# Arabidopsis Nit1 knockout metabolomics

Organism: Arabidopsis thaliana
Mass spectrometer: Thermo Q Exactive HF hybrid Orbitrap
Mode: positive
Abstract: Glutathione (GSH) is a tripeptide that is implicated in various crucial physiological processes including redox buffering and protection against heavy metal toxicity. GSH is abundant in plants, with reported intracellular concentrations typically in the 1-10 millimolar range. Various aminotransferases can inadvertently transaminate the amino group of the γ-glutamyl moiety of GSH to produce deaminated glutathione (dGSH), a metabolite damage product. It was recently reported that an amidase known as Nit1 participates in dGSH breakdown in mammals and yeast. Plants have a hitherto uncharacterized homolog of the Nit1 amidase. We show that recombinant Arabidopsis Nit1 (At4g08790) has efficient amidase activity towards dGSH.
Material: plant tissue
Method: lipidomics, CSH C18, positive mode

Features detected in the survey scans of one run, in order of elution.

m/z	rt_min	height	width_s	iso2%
427.3035	2.29	8.9e5	3	-
438.3796	2.29	7.5e5	3	-
256.2638	2.30	3.0e6	3	-
394.3533	2.30	8.6e5	3	-
141.0006	2.31	3.2e6	6	-
350.3271	2.31	5.0e5	3	-
387.2800	2.31	7.4e5	3	-
507.2725	2.31	7.2e5	3	-
678.4355	2.31	7.0e5	3	-
814.5244	2.32	1.2e6	4	14
420.3326	2.32	5.0e5	2	-
301.1414	2.35	2.5e6	10	-
312.3630	2.36	1.1e6	3	-
702.4720	2.36	7.1e5	7	12
1064.0953	2.36	6.8e5	11	-
1064.3459	2.36	5.6e5	18	-
646.4844	2.36	5.4e5	2	-
141.0006	2.38	2.9e6	7	-
424.2640	2.38	1.7e6	3	7
563.2664	2.38	8.6e5	4	-
181.1225	2.39	3.2e6	3	-
599.4106	2.39	2.3e6	5	-
799.4619	2.39	8.0e5	2	-
681.3673	2.39	7.0e5	3	36
150.3535	2.39	5.6e5	3	-
923.6169	2.39	5.5e5	2	-
360.3477	2.40	1.4e6	3	-
283.2060	2.40	9.8e5	3	-
315.2899	2.40	7.1e5	3	-
327.2899	2.40	6.1e5	3	-
265.2529	2.40	5.4e5	3	-
772.4772	2.41	2.1e6	3	12
794.4590	2.41	6.3e5	3	-
801.4761	2.42	2.9e6	2	13
822.4906	2.42	1.1e6	2	14
497.3632	2.43	6.7e5	2	-
796.5218	2.43	5.4e5	3	-
433.3106	2.44	5.5e5	3	-
415.3001	2.44	1.8e6	3	6
163.1331	2.45	1.4e6	29	-
313.2740	2.46	8.9e5	3	-
353.2667	2.46	7.7e5	3	-
330.3007	2.46	6.1e5	3	-
284.3315	2.47	2.4e6	4	-
430.3897	2.47	6.4e5	2	-
358.3321	2.47	6.0e5	3	-
301.1414	2.48	2.3e6	9	-
680.4874	2.48	2.5e6	3	10
163.1331	2.51	1.4e6	3	-
354.3372	2.52	1.8e6	3	-
758.4615	2.52	1.4e6	3	12
399.3951	2.52	8.0e5	3	-
376.3192	2.52	7.2e5	3	-
565.4049	2.52	8.5e5	4	9
513.3584	2.52	8.0e5	3	-
848.5062	2.54	6.6e5	4	12
270.2796	2.55	5.3e5	3	-
421.2544	2.56	6.6e5	6	-
415.2372	2.56	5.3e5	6	-
745.5153	2.58	7.7e5	3	13
802.5236	2.58	5.4e5	4	-
683.5446	2.58	2.3e6	3	11
481.3682	2.58	5.6e5	3	-
313.2740	2.59	3.1e6	3	-
239.2370	2.59	5.1e5	3	-
660.4221	2.60	2.7e6	4	8
593.2767	2.60	2.3e6	2	8
682.4039	2.60	8.2e5	4	-
140.0684	2.60	7.6e5	4	-
768.4811	2.60	6.8e5	2	-
674.4641	2.61	2.0e6	3	13
131.1626	2.61	5.8e5	20	-
600.4178	2.62	4.1e6	4	-
679.4192	2.62	3.2e6	3	8
799.4618	2.62	1.1e6	3	-
150.3535	2.62	8.0e5	3	-
639.4038	2.62	7.3e5	6	-
285.2217	2.62	6.1e5	4	-
585.4224	2.62	6.1e5	4	-
150.3575	2.62	5.4e5	3	-
583.4154	2.64	5.6e6	5	-
801.4770	2.64	2.5e6	3	13
806.4590	2.64	1.9e6	3	11
828.4409	2.64	8.8e5	3	12
696.4822	2.64	6.0e5	3	-
783.4670	2.67	3.1e6	3	-
778.5116	2.67	9.3e5	3	-
216.0947	2.68	7.6e5	86	-
163.1331	2.69	1.5e6	9	-
301.1414	2.72	2.5e6	7	-
131.1626	2.72	5.8e5	7	-
654.4354	2.75	2.3e6	2	7
790.5243	2.75	1.2e6	3	24
646.4851	2.75	7.7e5	3	16
794.5008	2.75	6.3e5	5	-
812.5057	2.75	5.2e5	2	-
666.4352	2.75	5.1e5	3	-
676.4176	2.76	8.7e5	2	4
623.4081	2.77	4.3e6	3	10
603.4326	2.77	1.6e6	5	3
565.4050	2.77	1.2e6	4	-
181.1225	2.77	9.9e5	4	-
593.2771	2.77	8.1e5	2	-
387.1823	2.77	6.7e5	4	-
678.4719	2.78	9.8e5	3	11
353.3055	2.78	8.3e5	3	-
375.2875	2.78	7.2e5	3	-
973.5511	2.78	5.3e5	3	-
360.2214	2.78	5.2e5	3	-
325.2117	2.78	5.2e5	3	-
799.4626	2.79	1.1e6	3	-
783.4667	2.80	4.4e6	2	-
778.5114	2.80	1.3e6	2	-
247.1668	2.80	5.5e5	180	-
599.4101	2.81	3.3e6	3	-
748.4770	2.82	4.0e6	2	11
770.4591	2.82	1.2e6	2	-
473.4323	2.82	8.3e5	2	-
430.3644	2.82	7.8e5	3	-
227.2120	2.82	7.0e5	2	-
792.4408	2.82	6.6e5	2	-
408.3090	2.83	5.1e6	3	4
270.2431	2.83	4.1e6	2	-
244.1912	2.83	1.3e6	3	-
208.1700	2.83	9.1e5	3	-
209.1540	2.83	7.5e5	3	-
211.1698	2.83	5.2e5	2	-
567.4206	2.86	9.5e5	3	-
379.2824	2.87	5.3e6	3	2
799.4615	2.87	6.9e5	2	-
776.5083	2.88	9.1e5	2	39
374.3270	2.88	8.3e5	3	-
357.3004	2.88	6.6e5	3	-
150.3536	2.88	5.3e5	3	-
636.4246	2.88	9.4e5	4	7
824.5460	2.89	1.2e6	3	15
815.4930	2.89	6.1e5	2	-
623.4081	2.91	2.1e6	6	10
646.4846	2.91	5.0e5	3	-
302.1449	2.91	5.6e5	10	-
801.4784	2.92	2.3e6	4	-
583.4373	2.92	1.8e6	3	8
163.1331	2.92	1.5e6	30	-
796.5212	2.92	1.4e6	4	18
745.4898	2.92	1.1e6	4	12
780.5268	2.93	1.7e6	5	10
802.5241	2.93	1.3e6	3	16
760.4772	2.93	7.2e5	4	-
324.2174	2.94	3.6e6	21	-
301.1413	2.94	2.8e6	10	-
794.5348	2.95	2.1e6	5	-
716.4872	2.95	1.0e6	2	-
734.4616	2.95	8.0e5	2	-
761.4827	2.95	5.7e5	6	-
405.2985	2.95	5.6e5	2	-
743.4508	2.95	5.6e5	12	12
518.3696	2.95	5.4e5	3	-
757.4673	2.95	5.2e5	2	-
850.5219	2.95	1.8e6	3	14
439.3579	2.95	5.3e5	2	-
283.2635	2.96	1.8e6	2	-
778.5113	2.97	1.9e6	4	-
181.1225	2.97	8.4e5	3	-
150.3536	2.97	7.9e5	2	-
430.3647	2.97	7.4e5	2	-
208.1701	2.97	6.8e5	2	-
209.1541	2.97	6.3e5	2	-
226.1805	2.98	4.9e6	2	-
270.2431	2.98	3.3e6	2	-
270.2796	2.98	8.8e5	2	-
473.4321	2.98	8.3e5	2	-
193.1590	2.98	6.8e5	2	-
227.2120	2.98	6.2e5	2	-
211.1698	2.98	5.2e5	3	-
408.3090	2.98	3.9e6	2	3
1154.0047	2.99	3.3e6	2	-
986.6063	2.99	7.4e5	4	-
970.6113	2.99	7.0e5	5	16
345.3005	3.00	4.8e6	2	-
362.3270	3.00	3.8e6	2	-
327.2899	3.00	8.3e5	2	-
711.5761	3.00	8.2e5	2	-
435.2702	3.00	7.5e5	3	-
611.4681	3.00	6.3e5	5	-
991.5623	3.00	7.8e5	4	18
792.5190	3.01	9.6e5	3	-
284.2951	3.01	7.3e5	2	-
799.4638	3.02	5.3e5	2	-
810.5353	3.03	3.2e6	3	-
801.4786	3.03	2.1e6	5	19
975.5663	3.03	1.9e6	5	18
829.5082	3.03	1.6e6	3	16
830.4570	3.03	1.5e6	2	20
824.5510	3.03	6.0e5	4	-
973.5513	3.04	1.3e6	4	-
736.4777	3.04	8.0e5	2	-
583.4376	3.04	2.0e6	3	-
781.5305	3.04	1.1e6	2	-
827.4931	3.04	8.5e5	4	-
745.4901	3.04	6.8e5	2	-
968.5965	3.04	6.0e5	4	-
748.4770	3.05	8.5e5	2	-
600.4170	3.07	2.1e6	4	-
778.5115	3.07	1.5e6	5	-
796.5519	3.07	1.1e6	2	-
181.1225	3.07	7.9e5	3	-
150.3536	3.07	6.3e5	3	-
918.6628	3.07	5.3e5	2	-
1076.9015	3.07	3.7e6	3	-
796.5162	3.07	1.2e6	3	21
467.2799	3.07	5.2e5	2	-
311.2374	3.08	3.6e6	2	-
1084.2303	3.08	5.6e5	3	-
780.5272	3.09	2.5e6	2	15
607.2927	3.09	6.6e5	2	-
1082.5722	3.09	6.6e5	3	-
550.3597	3.09	6.0e5	6	-
450.3796	3.10	1.9e6	2	3
599.4104	3.10	1.5e6	2	-
415.3424	3.10	7.1e5	3	-
478.4110	3.10	6.5e5	2	-
854.5557	3.10	5.6e5	4	-
355.3214	3.10	5.3e5	3	-
584.4196	3.10	3.5e6	15	-
379.2638	3.10	2.3e6	3	-
363.2688	3.10	7.6e5	3	-
741.4711	3.10	6.6e5	3	-
433.3530	3.10	5.0e5	2	-
815.4932	3.12	4.9e6	2	15
810.5372	3.12	1.9e6	2	-
437.3424	3.12	1.1e6	2	-
757.4664	3.13	5.2e5	3	-
205.0863	3.13	5.0e6	60	-
481.3870	3.13	9.3e5	2	-
440.7891	3.13	5.1e5	2	-
258.0979	3.13	5.1e5	168	-
341.2692	3.13	5.0e5	2	-
489.2805	3.14	1.9e6	4	-
441.3943	3.14	1.5e6	2	-
1060.3475	3.14	6.1e5	9	-
754.4667	3.15	2.4e6	2	-
479.2517	3.15	2.2e6	3	29
567.4207	3.15	1.3e6	4	15
788.5440	3.15	1.0e6	3	-
1060.0972	3.15	8.4e5	11	-
627.4631	3.15	8.1e5	2	-
350.2547	3.15	7.5e5	115	-
650.4639	3.15	7.3e5	2	-
636.4483	3.15	6.5e5	2	-
770.5338	3.15	6.2e5	2	-
641.4030	3.15	5.8e5	3	-
655.4193	3.15	5.5e5	2	-
811.4982	3.15	5.0e6	2	17
778.5106	3.15	3.1e6	2	-
708.5188	3.15	1.2e6	2	-
300.1450	3.15	1.0e6	76	-
807.5474	3.15	7.6e5	4	-
281.1653	3.15	6.1e5	19	-
483.2635	3.15	5.7e5	3	-
1060.5978	3.15	5.3e5	7	-
599.4325	3.15	5.3e5	1	-
826.5608	3.16	4.4e6	2	12
437.2669	3.16	3.9e6	3	3
600.4178	3.16	3.4e6	4	-
485.3612	3.16	1.1e6	2	-
463.3788	3.16	6.0e5	3	-
265.2529	3.16	5.2e5	3	-
786.5288	3.16	5.2e5	3	-
1148.6737	3.17	1.9e6	2	-
428.7892	3.18	5.3e5	5	-
131.1626	3.18	9.9e5	27	-
844.4971	3.18	8.1e5	2	-
849.4542	3.18	6.3e5	2	-
852.5766	3.19	3.3e6	2	17
826.5212	3.19	1.8e6	2	-
413.2668	3.19	1.6e6	4	-
822.5667	3.19	1.2e6	4	-
567.4419	3.19	6.6e5	3	-
787.4962	3.20	3.6e6	3	10
599.4105	3.20	1.1e6	4	-
359.3161	3.20	1.0e6	3	-
150.3536	3.20	7.4e5	3	-
803.4942	3.20	6.8e5	3	-
864.5762	3.20	5.2e5	2	-
828.4942	3.21	1.6e6	2	-
833.4494	3.21	5.3e5	2	-
310.3109	3.21	3.1e6	3	-
301.1413	3.21	2.0e6	4	-
436.3427	3.21	1.5e6	4	-
666.4717	3.22	3.3e6	2	8
688.4539	3.22	1.2e6	2	-
722.4771	3.22	7.5e5	2	-
796.5500	3.23	5.3e6	5	-
830.5556	3.23	2.6e6	2	16
818.5302	3.23	1.3e6	2	-
366.2645	3.23	8.9e5	16	-
973.5507	3.23	7.1e5	3	-
754.4667	3.23	5.4e5	2	-
806.4570	3.23	2.0e6	2	-
848.5813	3.23	1.9e6	5	-
820.5496	3.23	1.2e6	6	-
441.7968	3.23	1.1e6	3	-
975.5656	3.23	9.5e5	2	-
441.3734	3.23	8.6e5	2	-
433.7996	3.23	7.5e5	3	-
922.5793	3.23	6.6e5	2	-
800.4454	3.23	6.3e5	2	-
834.5274	3.23	6.0e5	2	-
410.7786	3.23	5.9e5	5	-
565.4050	3.23	5.4e5	3	-
783.4669	3.24	3.6e6	2	-
812.5450	3.24	2.7e6	4	-
181.1225	3.24	1.6e6	4	-
214.1021	3.24	1.2e6	58	-
190.6197	3.24	8.8e5	2	-
527.3379	3.24	8.1e5	5	-
190.6252	3.24	5.6e5	2	-
819.4437	3.25	3.5e6	2	41
778.5104	3.25	1.5e6	3	-
1071.5693	3.25	1.4e6	3	-
786.5281	3.25	6.4e5	3	-
814.4840	3.26	2.2e6	2	48
810.5288	3.26	1.7e6	3	-
829.5092	3.26	1.5e6	4	23
140.0684	3.26	8.9e5	2	-
397.2719	3.26	5.4e6	2	-
600.4177	3.26	4.2e6	2	-
794.5344	3.26	4.2e6	3	-
557.4436	3.26	2.2e6	2	-
489.3136	3.26	2.1e6	2	-
822.5270	3.26	8.0e5	2	-
506.3393	3.26	7.7e5	2	-
604.4356	3.26	6.1e5	3	-
548.4265	3.26	5.7e5	2	-
571.4733	3.26	5.6e5	3	-
267.2686	3.27	5.2e6	2	-
285.2792	3.27	1.3e6	2	-
736.5979	3.27	1.0e6	2	-
365.3240	3.27	7.8e5	3	-
249.2580	3.27	7.5e5	2	-
808.5584	3.28	5.0e6	3	16
611.4679	3.28	5.0e6	3	11
780.5259	3.28	3.7e6	3	24
773.5205	3.28	3.0e6	3	12
682.4672	3.28	1.5e6	2	-
806.5368	3.28	4.4e6	3	-
776.5086	3.28	3.9e6	2	-
589.4108	3.28	2.9e6	2	-
790.5593	3.28	1.7e6	2	-
856.5718	3.28	1.2e6	3	-
629.4028	3.28	1.2e6	4	-
772.5118	3.28	1.1e6	2	-
970.6112	3.28	6.1e5	3	26
420.7737	3.28	5.7e5	4	-
284.2953	3.28	5.6e5	2	-
736.4928	3.29	5.6e6	2	-
758.4733	3.29	1.4e6	2	23
787.4970	3.29	1.3e6	3	-
335.2587	3.29	1.1e6	2	-
770.5347	3.29	7.0e5	3	-
420.2902	3.29	5.6e5	3	-
798.5663	3.30	2.1e6	3	-
627.4628	3.30	5.0e5	3	-
262.2534	3.30	1.5e6	2	-
336.3265	3.30	8.8e5	3	-
449.2859	3.30	6.2e5	2	-
819.4427	3.31	2.6e6	2	40
567.4208	3.31	2.1e6	3	9
814.4860	3.31	9.7e5	2	-
568.3804	3.31	5.6e5	2	-
817.4721	3.32	3.5e6	2	-
407.3139	3.33	2.5e6	2	-
441.7970	3.33	8.3e5	3	-
628.1959	3.33	2.0e6	2	40
843.5247	3.34	3.1e6	2	19
730.4671	3.34	2.3e6	2	11
882.5873	3.34	1.6e6	3	15
838.5684	3.34	1.2e6	2	17
788.5451	3.34	1.2e6	2	-
577.4481	3.34	7.7e5	3	-
815.5285	3.34	7.5e5	3	-
826.5242	3.34	7.4e5	3	-
752.4491	3.34	5.6e5	2	-
214.0804	3.35	1.4e6	15	-
479.3529	3.35	2.2e6	2	-
413.3421	3.35	2.0e6	2	-
519.3458	3.35	6.8e5	2	-
401.3422	3.36	1.6e6	2	-
312.3266	3.36	1.3e6	2	-
1007.5568	3.36	9.0e5	2	12
447.3840	3.37	5.6e5	2	-
813.5157	3.38	1.3e6	3	-
301.1415	3.39	4.3e6	7	-
324.2175	3.39	3.6e6	7	-
798.5653	3.39	2.1e6	4	-
427.7996	3.39	9.3e5	3	-
824.5434	3.39	5.7e5	2	-
686.4774	3.39	5.0e5	2	-
854.5924	3.39	3.9e6	3	14
876.5738	3.39	6.5e5	2	20
